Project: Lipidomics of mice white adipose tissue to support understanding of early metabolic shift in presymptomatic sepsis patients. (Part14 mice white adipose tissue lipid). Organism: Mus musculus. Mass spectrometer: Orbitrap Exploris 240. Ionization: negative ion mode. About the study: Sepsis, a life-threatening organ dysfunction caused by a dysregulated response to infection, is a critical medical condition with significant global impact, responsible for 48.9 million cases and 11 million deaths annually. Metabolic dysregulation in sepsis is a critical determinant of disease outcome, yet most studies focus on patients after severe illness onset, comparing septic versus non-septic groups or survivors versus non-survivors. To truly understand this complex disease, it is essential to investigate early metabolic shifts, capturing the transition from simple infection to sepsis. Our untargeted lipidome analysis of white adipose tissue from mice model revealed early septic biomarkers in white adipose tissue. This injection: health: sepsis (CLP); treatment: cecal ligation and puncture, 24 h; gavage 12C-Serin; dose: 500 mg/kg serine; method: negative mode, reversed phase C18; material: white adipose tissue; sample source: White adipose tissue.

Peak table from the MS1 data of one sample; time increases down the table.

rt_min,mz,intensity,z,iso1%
2.28,219.892,9.1e4,-,-
2.29,707.075,1.3e5,-,-
2.29,785.092,1.2e5,1,62
2.29,709.074,1.1e5,1,44
2.29,599.059,1.0e5,-,-
2.29,708.076,1.0e5,-,-
2.29,734.096,9.8e4,-,-
2.30,573.090,1.2e5,-,-
2.30,682.035,1.1e5,-,-
2.30,652.107,9.0e4,-,-
2.31,537.114,4.3e5,1,41
2.31,484.144,4.1e5,1,32
2.31,455.282,2.2e5,-,-
2.31,521.237,1.8e5,-,-
2.31,493.069,1.2e5,-,-
2.31,646.138,1.2e5,-,-
2.31,853.430,1.2e5,-,-
2.32,718.567,3.7e5,-,-
2.32,478.155,3.2e5,-,-
2.32,568.195,3.1e5,-,-
2.32,698.152,2.5e5,-,-
2.32,855.428,1.2e5,1,77
2.33,630.165,2.6e5,-,-
2.33,514.131,2.4e5,-,-
2.33,493.242,2.3e5,-,-
2.33,503.157,2.2e5,-,-
2.33,539.135,1.8e5,-,-
2.33,539.242,1.6e5,-,-
2.33,543.256,1.2e5,-,-
2.33,541.130,1.2e5,-,-
2.36,825.395,4.8e5,1,84
2.36,502.138,2.3e5,-,-
2.37,201.071,4.7e5,-,-
2.37,227.493,3.3e5,-,-
2.38,203.074,6.8e5,-,-
2.38,329.248,5.6e5,-,-
2.38,502.083,4.8e5,-,-
2.38,371.066,4.6e5,-,-
2.38,551.148,3.0e5,-,-
2.39,217.866,3.8e5,-,-
2.39,693.547,3.4e5,-,-
2.39,248.900,3.1e5,-,-
2.39,378.918,2.5e5,-,-
2.39,255.822,2.0e5,-,-
2.40,320.886,6.9e5,-,-
2.40,600.118,4.6e5,-,-
2.40,961.713,3.9e5,-,-
2.40,409.190,2.5e5,-,-
2.40,661.398,2.2e5,-,-
2.40,580.252,2.2e5,-,-
2.40,734.442,1.8e5,-,-
2.41,353.200,7.5e5,-,-
2.41,288.936,7.1e5,1,25
2.41,455.260,6.9e5,1,29
2.41,539.148,6.2e5,-,-
2.41,425.163,5.7e5,-,-
2.41,337.206,5.7e5,-,-
2.41,343.995,5.3e5,-,-
2.41,658.390,5.3e5,-,-
2.41,772.383,5.1e5,-,-
2.41,468.165,5.0e5,-,-
2.41,215.868,5.0e5,-,-
2.41,377.273,4.7e5,-,-
2.41,466.167,4.6e5,-,-
2.41,727.476,3.9e5,-,-
2.41,397.226,3.9e5,-,-
2.41,1195.945,3.2e5,-,-
2.41,655.075,3.2e5,-,-
2.41,425.258,2.7e5,-,-
2.41,555.121,2.7e5,-,-
2.41,309.101,2.5e5,-,-
2.41,865.711,2.4e5,-,-
2.41,889.310,2.2e5,-,-
2.41,775.408,2.2e5,-,-
2.41,909.358,2.2e5,-,-
2.41,902.341,2.1e5,-,-
2.41,397.241,2.1e5,-,-
2.41,903.342,2.0e5,-,-
2.41,953.685,1.8e5,-,-
2.41,1123.545,1.7e5,-,-
2.41,204.941,1.7e5,-,-
2.41,378.858,1.6e5,-,-
2.41,390.871,1.3e5,-,-
2.41,353.213,1.2e5,-,-
2.42,1143.910,6.9e5,1,68
2.42,1172.865,6.4e5,1,62
2.42,607.137,5.4e5,1,21
2.42,427.163,4.7e5,-,-
2.42,773.383,4.4e5,1,50
2.42,702.401,4.1e5,-,-
2.42,381.231,3.9e5,-,-
2.42,442.166,3.6e5,-,-
2.42,319.231,3.5e5,-,-
2.42,834.353,3.5e5,1,33
2.42,631.474,3.3e5,-,-
2.42,559.472,3.1e5,-,-
2.42,668.105,2.3e5,-,-
2.42,881.682,2.2e5,-,-
2.42,445.070,1.9e5,-,-
2.42,347.220,1.8e5,-,-
2.42,795.224,1.8e5,1,67
2.42,309.153,1.5e5,-,-
2.42,815.490,1.4e5,-,-
2.42,522.195,1.3e5,-,-
2.42,691.454,1.3e5,-,-
2.42,438.118,1.3e5,-,-
2.43,219.892,5.6e5,-,-
2.43,675.125,4.6e5,-,-
2.43,205.988,3.2e5,-,-
2.43,841.370,2.6e5,-,-
2.43,521.083,2.2e5,-,-
2.43,321.210,1.8e5,-,-
2.43,227.894,1.8e5,-,-
2.43,930.600,1.8e5,-,-
2.43,539.107,1.7e5,-,-
2.43,272.959,1.6e5,-,-
2.43,308.907,1.5e5,-,-
2.43,458.136,1.2e5,-,-
2.43,424.911,1.1e5,-,-
2.43,432.137,1.1e5,-,-
2.44,239.949,6.5e5,-,-
2.44,225.897,5.4e5,-,-
2.44,408.161,5.2e5,-,-
2.44,231.918,3.4e5,-,-
2.44,928.602,3.0e5,-,-
2.44,438.079,2.5e5,-,-
2.44,708.418,2.1e5,-,-
2.44,503.085,1.9e5,-,-
2.44,415.134,1.7e5,-,-
2.44,468.148,1.6e5,-,-
2.44,446.065,1.6e5,-,-
2.44,490.178,1.3e5,-,-
2.44,601.122,1.2e5,-,-
2.44,789.368,1.2e5,-,-
2.44,504.080,1.0e5,-,-
2.44,1023.604,9.2e4,-,-
2.44,227.491,9.1e4,-,-
2.45,398.132,6.8e5,1,33
2.45,229.921,5.2e5,-,-
2.45,373.045,4.9e5,1,28
2.45,445.086,4.9e5,1,42
2.45,454.097,4.4e5,-,-
2.45,415.096,3.2e5,-,-
2.45,405.106,1.7e5,-,-
2.45,413.100,1.6e5,-,-
2.45,299.026,1.5e5,-,-
2.45,417.094,1.3e5,-,-
2.45,520.143,1.0e5,-,-
2.47,239.903,1.3e5,-,-
2.47,297.047,9.2e4,-,-
2.48,599.059,1.5e5,-,-
2.48,482.147,1.3e5,-,-
2.48,593.122,1.1e5,-,-
2.52,487.308,9.0e4,1,33
2.53,402.059,3.2e5,1,17
2.53,547.092,1.4e5,1,30
2.53,412.087,1.2e5,-,-
2.53,370.145,1.2e5,-,-
2.53,406.052,9.5e4,-,-
2.54,419.180,1.1e5,-,-
2.61,607.059,3.1e5,1,47
2.61,625.984,2.1e5,1,40
2.61,341.049,1.9e5,-,-
2.61,615.955,1.5e5,1,34
2.62,490.089,1.1e5,-,-
2.62,492.087,1.1e5,1,26
2.64,329.249,2.0e5,1,27
2.64,504.129,1.3e5,1,30
2.65,428.074,4.7e5,1,22
2.65,468.150,2.8e5,1,23
2.65,438.103,1.8e5,1,24
2.65,432.068,1.5e5,1,22
2.65,508.121,1.2e5,-,-
2.67,396.161,1.3e5,1,26
2.68,421.226,1.9e5,1,23
2.68,355.264,1.9e5,1,27
2.68,491.091,1.2e5,-,-
2.68,488.086,9.2e4,-,-
2.69,476.119,5.6e5,1,22
2.69,305.249,4.0e5,1,24
2.69,470.084,3.3e5,1,21
2.69,467.223,1.9e5,1,23
2.69,486.147,1.8e5,1,27
2.69,496.177,1.6e5,1,36
2.69,517.205,1.6e5,1,25
2.69,490.171,1.5e5,-,-
2.69,744.422,1.5e5,1,51
2.69,526.101,1.3e5,1,31
2.69,492.168,9.4e4,-,-
2.70,434.176,1.6e5,1,34
2.72,465.304,1.0e5,1,41
2.72,512.166,9.4e4,-,-
2.74,594.182,7.3e5,1,31
2.74,513.324,3.5e5,1,35
2.74,585.286,2.2e5,1,32
2.74,581.311,1.4e5,1,28
2.74,512.328,9.3e4,-,-
2.75,588.147,4.8e5,1,30
2.75,221.842,4.4e5,-,-
2.75,229.874,1.7e5,-,-
2.75,638.189,1.5e5,1,41
2.75,628.160,1.4e5,1,45
2.75,629.293,1.3e5,1,36
2.75,607.160,1.1e5,-,-
2.75,582.159,1.0e5,1,29
2.77,299.002,2.1e5,-,-
2.77,313.968,9.6e4,-,-
2.78,261.892,1.7e5,-,-
2.79,257.819,1.4e5,-,-
2.80,263.889,1.0e5,-,-
2.81,303.939,1.2e5,-,-
2.82,210.950,5.6e5,-,-
2.82,670.028,2.4e5,1,49
2.82,651.103,2.1e5,1,50
2.82,492.109,9.1e4,-,-
2.83,205.840,4.3e5,-,-
2.83,341.049,2.4e5,-,-
2.83,680.057,1.5e5,1,51
2.84,219.845,7.0e5,-,-
2.84,256.955,4.6e5,-,-
2.84,207.837,4.5e5,-,-
2.84,204.974,1.3e5,-,-
2.86,209.834,1.7e5,-,-
2.86,502.138,1.5e5,1,29
2.89,230.766,1.3e5,-,-
2.90,416.075,2.3e5,-,-
2.90,418.071,2.0e5,-,-
2.92,743.052,4.0e5,-,-
2.92,955.282,3.2e5,1,89
2.92,954.282,3.0e5,-,-
2.92,770.130,2.0e5,1,72
2.92,771.066,1.8e5,-,-
2.92,779.029,1.8e5,-,-
2.92,788.055,1.8e5,1,53
2.92,321.904,1.1e5,-,-
2.92,1333.206,9.0e4,-,-
2.93,203.087,7.6e5,-,-
2.93,732.023,4.7e5,1,67
2.93,750.041,3.0e5,1,53
2.93,935.357,2.9e5,1,80
2.93,752.081,2.7e5,1,66
2.93,203.074,2.7e5,-,-
2.93,689.138,2.5e5,-,-
2.93,232.764,2.3e5,-,-
2.93,783.037,2.3e5,-,-
2.93,775.988,2.2e5,1,59
2.93,778.027,2.0e5,-,-
2.93,767.154,2.0e5,1,65
2.93,836.076,1.7e5,-,-
2.93,768.052,1.6e5,-,-
2.93,201.071,1.6e5,-,-
2.93,227.495,1.5e5,-,-
2.93,317.072,1.3e5,-,-
2.93,294.885,1.0e5,-,-
2.94,240.059,4.8e5,-,-
2.94,241.057,3.5e5,-,-
2.94,699.124,3.5e5,1,43
2.94,635.150,3.3e5,1,60
2.94,697.127,2.9e5,1,44
2.94,741.135,2.9e5,1,51
2.94,812.034,2.5e5,1,55
2.94,225.025,2.4e5,-,-
2.94,780.028,2.4e5,1,65
2.94,822.063,2.2e5,1,67
2.94,709.078,1.9e5,-,-
2.94,680.158,1.9e5,-,-
2.94,753.042,1.4e5,-,-
2.94,691.135,1.4e5,-,-
2.94,738.079,1.3e5,-,-
2.94,716.156,1.2e5,-,-
2.94,815.033,1.0e5,-,-
2.95,794.030,6.4e5,1,67
2.95,742.051,6.4e5,-,-
2.95,804.058,4.1e5,1,52
2.95,775.104,4.0e5,1,56
2.95,298.046,3.8e5,-,-
2.95,769.128,3.6e5,-,-
2.95,224.027,3.3e5,-,-
2.95,299.044,2.6e5,-,-
2.95,672.149,2.2e5,1,50
2.95,699.049,2.1e5,-,-
2.95,769.049,2.0e5,-,-
2.95,710.079,2.0e5,1,59
2.95,255.770,1.9e5,-,-
2.95,700.050,1.6e5,1,61
2.95,1307.205,1.6e5,-,-
2.95,1332.208,1.5e5,-,-
2.95,755.038,1.4e5,-,-
2.95,257.768,1.4e5,-,-
2.95,763.033,1.3e5,-,-
2.95,838.075,1.3e5,-,-
2.95,433.103,1.0e5,-,-
2.97,767.053,2.7e5,-,-
2.97,1270.230,1.8e5,1,103
2.97,234.761,1.5e5,-,-
2.98,769.995,7.2e5,1,61
2.98,757.026,4.2e5,1,64
2.98,793.110,3.5e5,1,57
2.98,797.028,2.6e5,1,69
2.98,814.033,1.9e5,-,-
2.99,341.049,1.7e5,-,-
3.00,1030.314,1.3e5,-,-
3.01,954.281,2.9e5,-,-
3.01,745.116,2.5e5,-,-
3.01,964.311,2.3e5,-,-
3.01,965.311,2.2e5,-,-
3.01,494.103,2.0e5,-,-
3.02,518.143,4.9e5,-,-
3.02,486.159,4.2e5,-,-
3.02,520.139,4.1e5,-,-
3.02,480.170,2.8e5,-,-
3.02,746.118,2.0e5,-,-
3.02,502.136,1.9e5,-,-
3.02,747.115,1.7e5,-,-
3.02,655.068,1.7e5,1,49
3.02,512.165,1.7e5,-,-
3.02,504.133,1.6e5,-,-
3.03,490.199,3.1e5,-,-
3.03,505.051,1.6e5,-,-
3.03,437.284,1.3e5,-,-
3.03,560.182,1.1e5,-,-
3.03,722.400,9.3e4,-,-
3.04,722.598,4.2e5,-,-
3.04,331.264,3.2e5,-,-
3.04,223.886,2.9e5,-,-
3.04,403.306,2.3e5,-,-
3.04,523.252,2.2e5,-,-
3.04,732.428,1.8e5,-,-
3.04,632.181,1.5e5,-,-
3.04,854.341,1.4e5,1,62
3.05,570.211,7.2e5,1,22
3.05,288.936,6.8e5,1,15
3.05,500.228,6.7e5,1,24
3.05,440.888,5.3e5,-,-
3.05,517.277,5.2e5,1,27
3.05,320.886,4.6e5,-,-
3.05,791.582,4.6e5,1,47
3.05,372.901,4.1e5,-,-
3.05,337.205,3.9e5,-,-
3.05,205.840,3.5e5,-,-
3.05,811.569,3.3e5,-,-
3.05,755.507,3.1e5,1,51
3.05,365.884,2.9e5,-,-
3.05,362.875,2.7e5,-,-
3.05,457.297,2.7e5,1,29
3.05,508.876,2.6e5,-,-
3.05,456.862,2.6e5,-,-
3.05,493.241,2.5e5,1,46
3.05,712.457,2.5e5,1,38
3.05,1470.179,2.3e5,1,48
3.05,424.108,2.2e5,-,-
3.05,965.742,2.1e5,-,-
3.05,545.272,2.1e5,-,-
3.05,541.257,2.1e5,-,-
3.05,204.940,2.1e5,-,-
3.05,299.919,2.0e5,-,-
3.05,727.512,2.0e5,-,-
3.05,516.280,1.7e5,-,-
3.05,502.859,1.7e5,-,-
3.05,420.841,1.6e5,-,-
3.05,713.093,1.6e5,-,-
3.05,531.186,1.5e5,-,-
3.05,201.941,1.5e5,-,-
3.05,759.538,1.5e5,-,-
3.05,599.107,1.4e5,-,-
3.05,394.891,1.4e5,-,-
3.05,489.281,1.4e5,-,-
3.05,712.093,1.3e5,-,-
3.05,748.227,1.3e5,-,-
3.05,439.888,1.2e5,-,-
3.05,737.233,1.1e5,1,68
3.05,344.864,1.1e5,-,-
3.05,700.167,1.0e5,-,-
3.05,285.989,1.0e5,-,-
3.05,385.190,9.8e4,-,-
3.05,427.858,9.0e4,-,-
3.06,221.025,7.5e5,1,8
3.06,887.659,5.9e5,1,48
3.06,353.200,5.4e5,-,-
3.06,343.995,5.3e5,-,-
3.06,305.215,4.8e5,-,-
3.06,210.950,4.3e5,-,-
3.06,576.118,4.1e5,1,28
3.06,703.476,4.0e5,1,49
3.06,514.147,3.9e5,-,-
3.06,397.226,3.9e5,-,-
3.06,913.710,3.8e5,1,80
3.06,431.259,3.6e5,-,-
3.06,430.096,3.3e5,1,26
3.06,522.194,3.2e5,1,32
3.06,381.232,3.1e5,-,-
3.06,651.123,2.7e5,-,-
3.06,631.075,2.6e5,1,49
3.06,515.148,2.4e5,-,-
3.06,465.191,2.4e5,-,-
3.06,401.162,2.3e5,-,-
3.06,749.222,2.2e5,1,55
3.06,390.871,2.1e5,3,37
3.06,1047.910,2.1e5,1,82
3.06,727.407,2.1e5,1,49
